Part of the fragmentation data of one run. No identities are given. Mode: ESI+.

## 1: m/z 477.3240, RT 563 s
168.069 57
277.179 52
322.254 42
363.245 99
417.265 60
418.287 44
424.211 42
437.303 43
475.313 100
475.381 57

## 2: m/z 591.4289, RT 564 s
133.101 17
149.058 17
249.108 32
272.173 20
432.350 15
533.275 18
534.251 17
589.397 31
589.439 25
591.423 100

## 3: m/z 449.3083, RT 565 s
135.054 11
188.082 7
228.147 7
337.181 19
338.187 6
391.227 6
392.232 100
393.236 21
447.335 7
449.303 87

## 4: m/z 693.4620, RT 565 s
211.055 9
313.275 10
335.140 10
407.279 11
505.353 8
519.368 13
575.383 9
577.361 9
691.440 64
693.454 100

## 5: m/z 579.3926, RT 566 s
161.135 9
198.056 10
211.061 9
257.156 10
285.260 10
407.277 12
412.329 10
576.422 10
577.389 12
579.389 100

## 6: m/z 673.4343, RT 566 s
314.274 46
435.280 32
475.305 51
519.374 38
589.370 46
627.386 34
629.404 44
631.424 35
671.416 49
673.425 100

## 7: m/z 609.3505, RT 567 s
421.236 9
422.235 9
476.249 10
495.276 8
522.293 12
581.315 14
582.313 13
607.413 9
607.465 8
609.344 100

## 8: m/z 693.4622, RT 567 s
211.060 14
263.122 11
265.111 9
313.269 22
374.213 11
519.364 18
659.438 11
660.442 10
691.439 100
693.453 81

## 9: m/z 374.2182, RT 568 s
374.214 100

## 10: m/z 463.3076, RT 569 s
207.135 13
209.114 12
235.171 13
236.175 100
237.177 28
251.162 43
318.216 30
362.209 19
421.249 14
461.312 17

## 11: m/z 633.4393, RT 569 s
291.190 13
352.229 15
374.205 13
379.248 19
430.922 13
491.332 28
531.333 13
629.388 14
631.430 53
633.435 100

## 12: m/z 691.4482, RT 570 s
207.099 65
313.271 100
314.274 63
331.150 55
374.217 51
407.275 51
507.361 95
519.366 72
520.365 66
645.382 80

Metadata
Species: Cyanobacteria
Instrument: maXis
Preparation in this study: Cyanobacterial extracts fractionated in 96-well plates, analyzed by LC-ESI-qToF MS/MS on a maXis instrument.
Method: LC-ESI-qToF MS/MS, maXis
Study: Cyanobacteria
